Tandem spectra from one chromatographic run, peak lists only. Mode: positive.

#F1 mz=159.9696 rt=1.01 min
{"msms": [[97.9667, 100], [141.0933, 57], [124.0419, 56], [102.1082, 55], [159.9687, 52], [113.9601, 50], [148.9801, 45], [119.0647, 43], [136.9459, 42], [141.9673, 42], [143.0708, 33], [113.9749, 27]]}

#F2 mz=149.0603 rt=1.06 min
{"msms": [[149.0605, 100], [130.0059, 42], [113.9688, 39], [98.9610, 33], [130.0467, 30], [84.9611, 28]]}

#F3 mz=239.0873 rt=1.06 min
{"msms": [[205.9498, 100], [123.0455, 83], [224.9559, 76], [164.0754, 71], [163.0711, 57], [221.1082, 55], [105.0358, 50], [163.1117, 46]]}

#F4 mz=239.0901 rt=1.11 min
{"msms": [[239.0885, 100], [105.0377, 33], [221.0016, 30], [221.1198, 27], [117.0881, 24], [195.0430, 23], [133.0861, 22], [185.0275, 21], [196.9606, 14]]}

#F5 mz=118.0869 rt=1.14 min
{"msms": [[118.0847, 100], [103.0081, 43], [86.0880, 21]]}

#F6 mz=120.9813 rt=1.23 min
{"msms": [[88.0222, 100], [111.0366, 75], [84.9592, 51], [88.9370, 44]]}

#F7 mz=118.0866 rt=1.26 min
{"msms": [[118.0869, 100], [108.0396, 24]]}

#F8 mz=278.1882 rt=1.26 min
{"msms": [[278.1909, 100], [115.0770, 74], [177.1152, 64], [177.9840, 59], [233.1328, 52], [89.0570, 40], [215.0898, 34], [251.0859, 32], [117.0774, 24]]}

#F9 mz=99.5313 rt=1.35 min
{"msms": [[79.0199, 100]]}

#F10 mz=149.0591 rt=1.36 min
{"msms": [[149.0568, 100], [132.0036, 62], [105.0296, 49], [130.9664, 43], [87.0424, 37], [130.0058, 33]]}

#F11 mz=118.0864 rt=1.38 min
{"msms": [[118.0875, 100], [109.5762, 31], [113.8689, 30]]}

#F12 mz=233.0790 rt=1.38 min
{"msms": [[217.1075, 100], [233.0768, 65], [173.0819, 42], [135.0797, 37], [187.0857, 33], [215.1248, 31], [111.0450, 27], [199.0980, 27], [164.9295, 26], [129.0556, 22]]}

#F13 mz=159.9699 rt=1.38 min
{"msms": [[159.9672, 100], [146.0395, 54], [131.9785, 50], [137.9921, 44], [89.0571, 42], [141.9579, 39], [113.9623, 38], [142.9901, 35], [97.9687, 29]]}

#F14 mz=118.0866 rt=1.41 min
{"msms": [[118.0860, 100], [89.9655, 20], [114.5807, 19]]}

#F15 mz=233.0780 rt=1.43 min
{"msms": [[233.0801, 100], [199.1007, 37], [155.0783, 36], [204.9438, 35], [218.1091, 28], [196.9774, 28], [217.1003, 27], [198.1313, 27], [197.1169, 21], [193.9175, 17], [171.1006, 13], [173.0722, 11]]}

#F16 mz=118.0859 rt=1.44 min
{"msms": [[118.0864, 100], [102.0118, 21], [94.5323, 20], [91.9429, 17]]}

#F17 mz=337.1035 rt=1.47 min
{"msms": [[337.1032, 100], [318.8758, 38], [303.2433, 36], [295.0397, 29], [319.2842, 26], [283.1158, 23], [249.0769, 21], [254.9626, 19], [267.0765, 17], [295.8940, 15], [267.8210, 11], [267.2130, 6], [263.0858, 5]]}

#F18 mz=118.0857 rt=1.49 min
{"msms": [[118.0868, 100], [117.0473, 33]]}

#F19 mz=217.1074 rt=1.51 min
{"msms": [[217.1088, 100], [111.0440, 60], [155.0687, 38], [173.0826, 35], [199.1007, 30], [173.1140, 26], [183.0991, 24], [212.9521, 21], [183.1933, 8]]}

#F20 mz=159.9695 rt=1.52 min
{"msms": [[159.9710, 100], [141.0875, 48], [143.1089, 40], [131.9731, 37], [132.9394, 33], [95.0840, 32], [97.9667, 32], [105.0336, 24]]}

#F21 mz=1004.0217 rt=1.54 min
{"msms": [[943.9930, 100], [945.0554, 19], [806.6947, 19], [1001.6147, 19], [790.8285, 18], [878.8637, 16], [944.9933, 16], [922.0619, 14], [834.9891, 14], [945.9869, 13], [894.9490, 12], [273.6992, 3]]}

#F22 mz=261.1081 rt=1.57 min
{"msms": [[261.1117, 100], [231.9262, 64], [197.0443, 53], [219.0172, 50], [228.1754, 46], [131.9716, 37], [169.1223, 34], [202.8970, 28], [232.0141, 16]]}

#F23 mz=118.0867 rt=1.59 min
{"msms": [[118.0859, 100], [79.8101, 31]]}

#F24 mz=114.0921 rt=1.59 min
{"msms": [[114.0911, 100], [78.9917, 35], [87.8828, 4]]}

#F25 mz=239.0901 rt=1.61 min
{"msms": [[239.0879, 100], [85.1040, 78], [88.9314, 67], [181.0418, 54], [196.1358, 52], [89.0627, 48], [181.0873, 48], [84.9574, 41], [175.9584, 41], [83.0842, 40], [163.0754, 39], [133.0816, 38], [217.9712, 37], [131.9762, 36], [155.1032, 35], [222.9418, 18], [99.1173, 16]]}

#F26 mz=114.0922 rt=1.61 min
{"msms": [[114.0919, 100], [96.0772, 18], [105.9095, 2]]}

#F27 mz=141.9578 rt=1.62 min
{"msms": [[82.9429, 100], [117.9675, 82], [116.9657, 76]]}

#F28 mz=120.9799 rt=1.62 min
{"msms": [[88.0226, 100], [79.0200, 92], [118.0107, 62]]}

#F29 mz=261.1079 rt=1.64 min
{"msms": [[261.1063, 100], [225.1476, 69], [227.1645, 52], [219.0613, 46], [243.0152, 44], [151.1084, 42], [125.0914, 41], [207.1382, 41], [227.2514, 29], [165.1312, 26], [99.0757, 15]]}

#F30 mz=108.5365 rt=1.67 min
{"msms": [[98.5114, 100], [87.0035, 67], [96.0089, 60], [98.0139, 51]]}

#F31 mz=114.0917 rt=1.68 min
{"msms": [[114.0906, 100], [92.9042, 5]]}

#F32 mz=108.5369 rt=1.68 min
{"msms": [[77.9983, 100], [86.9998, 75], [96.0070, 75]]}

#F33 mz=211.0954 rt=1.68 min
{"msms": [[149.0600, 100], [195.1227, 44], [133.1000, 44], [125.9879, 24], [167.1016, 24], [158.9794, 23], [107.0871, 22], [194.9448, 22], [153.1264, 20], [133.0816, 19], [186.9851, 19], [193.1128, 18], [151.1134, 18], [175.1497, 17], [152.0679, 9]]}

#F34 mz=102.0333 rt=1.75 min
{"msms": [[88.0241, 100], [79.0146, 42], [84.9574, 27]]}

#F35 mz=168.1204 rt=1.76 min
{"msms": [[168.1233, 100], [81.9483, 97], [124.0265, 97], [141.9650, 89], [151.0205, 74], [107.0480, 71], [139.9776, 69], [109.0587, 66], [84.9592, 60], [144.9556, 59], [116.9656, 40], [123.0807, 24], [148.9947, 21]]}

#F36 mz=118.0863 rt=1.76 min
{"msms": [[118.0859, 100], [101.5105, 23], [99.9463, 21]]}

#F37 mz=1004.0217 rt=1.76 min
{"msms": [[943.9866, 100], [737.4392, 28], [713.9570, 26], [891.6280, 26], [561.2180, 26], [689.0532, 22], [916.8842, 21], [944.9969, 20], [476.8534, 20], [944.1660, 19], [987.4779, 19], [268.1563, 18], [717.0252, 18], [927.0793, 18], [796.0645, 17], [918.2692, 15], [883.5200, 14], [920.7950, 13], [988.1277, 12], [711.8657, 10], [540.0038, 8]]}

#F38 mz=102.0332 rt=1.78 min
{"msms": [[97.0308, 100], [88.0241, 72], [100.0317, 41]]}

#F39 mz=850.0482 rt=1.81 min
{"msms": [[808.0063, 100], [850.0533, 65], [778.8162, 41], [808.0790, 41], [807.5479, 38], [675.9918, 37], [808.9891, 36], [713.6756, 35], [542.8301, 35], [248.9202, 34], [327.9853, 32], [803.9139, 32], [320.9134, 31], [629.9599, 31], [653.8578, 30], [718.1383, 30], [797.8043, 29], [175.9873, 28], [445.2538, 28], [586.0996, 28], [693.9883, 28], [267.0182, 27]]}

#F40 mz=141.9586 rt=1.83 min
{"msms": [[88.9501, 100], [134.9779, 96], [97.1048, 73], [112.0728, 73], [102.0339, 70], [100.0277, 62], [125.9912, 59], [101.0503, 55], [125.0647, 52], [111.1383, 32], [131.8414, 21]]}

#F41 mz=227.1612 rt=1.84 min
{"msms": [[149.0603, 100], [105.0316, 71], [120.0299, 45], [200.9790, 42], [125.0959, 39], [95.0569, 37], [209.1517, 37], [128.9495, 34], [151.1085, 33], [111.0818, 27], [217.7541, 21], [181.9540, 14]]}

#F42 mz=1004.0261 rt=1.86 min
{"msms": [[943.9863, 100], [944.9973, 94], [262.1034, 46], [560.8792, 34], [349.9575, 34], [540.2812, 30], [969.4018, 27], [904.3946, 26], [928.5026, 21], [945.9937, 21], [922.9924, 20], [954.9355, 19], [813.9670, 18], [631.3029, 15], [929.7449, 10]]}

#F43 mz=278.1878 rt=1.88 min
{"msms": [[106.0344, 100], [233.1321, 84], [215.0840, 81], [179.0838, 80], [217.0946, 76], [117.0732, 69], [216.1144, 53], [200.8776, 38], [261.1452, 27], [233.8437, 8]]}

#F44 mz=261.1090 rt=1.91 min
{"msms": [[261.1061, 100], [201.1058, 48], [221.0756, 43], [227.1646, 38], [97.9963, 35], [225.1436, 26], [217.0096, 21], [178.1512, 5]]}

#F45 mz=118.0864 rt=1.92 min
{"msms": [[118.0862, 100], [110.9582, 22], [103.0425, 2]]}

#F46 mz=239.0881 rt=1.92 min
{"msms": [[239.0852, 100], [149.0530, 40], [133.0816, 37], [229.0050, 29], [163.0744, 25], [161.1348, 23], [179.0359, 16], [85.0637, 8]]}

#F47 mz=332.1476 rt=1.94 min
{"msms": [[149.0602, 100], [150.0790, 43], [279.9505, 43], [217.1385, 36], [150.0619, 33], [317.1248, 32], [274.8813, 31], [315.1137, 28], [248.8952, 26], [149.9792, 22], [247.0576, 21], [267.1287, 21], [105.0337, 18]]}

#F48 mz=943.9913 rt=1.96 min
{"msms": [[943.9893, 100], [168.0358, 13], [414.7859, 11], [462.1569, 11], [794.6184, 10], [575.0685, 10], [834.8864, 10], [668.9449, 10], [748.7764, 10], [939.1337, 9], [887.5728, 8], [873.8975, 8], [627.8115, 7], [643.8368, 6], [653.0348, 6], [758.6164, 6], [927.4188, 5], [619.9858, 3], [766.8077, 3], [927.4915, 3], [926.2326, 3], [473.3136, 1]]}

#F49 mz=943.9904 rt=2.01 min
{"msms": [[943.9915, 100], [365.1355, 20], [522.7377, 18], [527.6990, 16], [648.6782, 12], [842.0300, 12], [773.1404, 12], [294.0301, 11], [766.9343, 11], [732.9818, 11], [844.9225, 10], [809.1421, 10], [832.3495, 8], [580.7459, 8], [481.7150, 6], [938.5734, 5], [814.9316, 4], [692.5753, 2], [181.8961, 2]]}

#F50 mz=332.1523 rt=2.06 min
{"msms": [[149.0584, 100], [151.0644, 52], [150.0603, 50], [290.9258, 49], [317.8259, 45], [279.1924, 40], [184.0283, 37], [316.3533, 21], [315.7383, 17]]}

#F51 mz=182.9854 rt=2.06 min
{"msms": [[141.9588, 100], [159.9676, 49], [113.9701, 37], [137.0622, 36], [76.0425, 34], [95.0529, 32], [105.0315, 30], [88.9463, 28], [109.0627, 21], [160.9682, 21], [143.9615, 18], [148.9219, 17], [165.0877, 6]]}

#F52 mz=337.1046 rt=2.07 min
{"msms": [[337.1071, 100], [318.3044, 16], [295.1249, 16], [317.2165, 15], [326.8914, 15], [335.1813, 15], [193.0325, 13], [277.2095, 11], [176.8770, 11], [318.1165, 9], [319.2805, 9], [260.8430, 8]]}

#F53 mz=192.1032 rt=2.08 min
{"msms": [[192.1011, 100], [149.9644, 52], [97.0460, 45], [161.0564, 38], [107.9590, 35], [149.9814, 33], [134.0119, 28], [111.0418, 21], [169.9453, 14]]}

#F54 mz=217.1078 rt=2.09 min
{"msms": [[217.1059, 100], [183.1017, 53], [155.0782, 47], [199.1118, 47], [173.0833, 46], [97.0969, 41], [176.9749, 39], [126.0983, 36], [133.9267, 30], [174.9654, 29], [125.0958, 19], [200.1004, 16]]}

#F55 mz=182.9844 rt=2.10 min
{"msms": [[159.9675, 100], [165.0887, 49], [96.9834, 33], [149.1015, 31], [138.0952, 28], [123.0454, 28], [132.9462, 28], [148.9728, 27], [113.9601, 25], [142.9567, 25], [131.9753, 24], [170.0542, 24], [139.0359, 24], [141.9567, 22], [177.9846, 22], [125.9868, 22], [137.0623, 19], [143.9949, 18]]}

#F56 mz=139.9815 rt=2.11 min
{"msms": [[139.9819, 100], [100.0277, 34], [116.9648, 34], [121.9694, 31], [137.0925, 24], [110.8618, 8]]}

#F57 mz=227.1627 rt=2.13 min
{"msms": [[211.1024, 100], [149.1330, 60], [149.1015, 51], [105.0305, 49], [158.9618, 47], [90.9733, 46], [149.0569, 46], [208.1178, 46], [123.1159, 42], [210.1647, 37], [141.9602, 34], [209.1285, 28], [180.0693, 23], [219.7945, 23]]}

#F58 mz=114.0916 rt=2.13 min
{"msms": [[114.0911, 100], [114.1272, 14], [113.9855, 13], [113.8900, 11]]}

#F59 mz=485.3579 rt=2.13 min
{"msms": [[485.3574, 100], [184.1658, 67], [429.9876, 42], [187.9594, 38], [302.2134, 34], [465.8864, 34], [268.1920, 31], [102.0890, 31], [128.1065, 26], [303.1981, 26], [444.2222, 24], [382.0911, 21], [462.8405, 19], [361.8567, 13], [252.9446, 4], [438.8336, 4]]}

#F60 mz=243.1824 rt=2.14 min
{"msms": [[243.1818, 100], [102.0918, 31], [202.9734, 11], [95.0917, 10], [102.0419, 9], [147.1151, 9], [201.1451, 9], [123.1178, 9], [198.1396, 8], [128.1078, 8], [121.0993, 7], [161.1372, 7], [121.0621, 7], [207.1467, 7], [147.0621, 6], [127.1161, 6], [151.1425, 6], [209.1487, 6], [200.9140, 6], [193.0518, 5], [241.0759, 3], [241.0141, 2]]}

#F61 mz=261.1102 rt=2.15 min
{"msms": [[261.1063, 100], [227.1584, 50], [129.1232, 49], [261.1133, 47], [219.9596, 45], [217.1646, 43], [224.9258, 41], [225.1584, 34], [173.1505, 33], [201.9184, 33], [187.0692, 29], [207.1352, 23], [129.0307, 21]]}

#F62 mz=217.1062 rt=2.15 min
{"msms": [[217.1084, 100], [173.0930, 49], [111.0397, 33], [213.9570, 30], [176.9352, 29], [123.0983, 28], [151.9403, 27], [200.2214, 27], [194.9818, 24], [175.9556, 21], [176.2167, 21], [125.1469, 18], [135.1419, 15], [204.0823, 14], [154.8382, 9]]}

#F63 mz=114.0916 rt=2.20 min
{"msms": [[114.0915, 100], [96.0128, 26]]}

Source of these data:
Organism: Homo sapiens
MS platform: maXis
Extract: ethanol-water (1:1)
Material: skin swab
Method: C18 reverse phase, ESI positive, maXis
Clinical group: healthy
Data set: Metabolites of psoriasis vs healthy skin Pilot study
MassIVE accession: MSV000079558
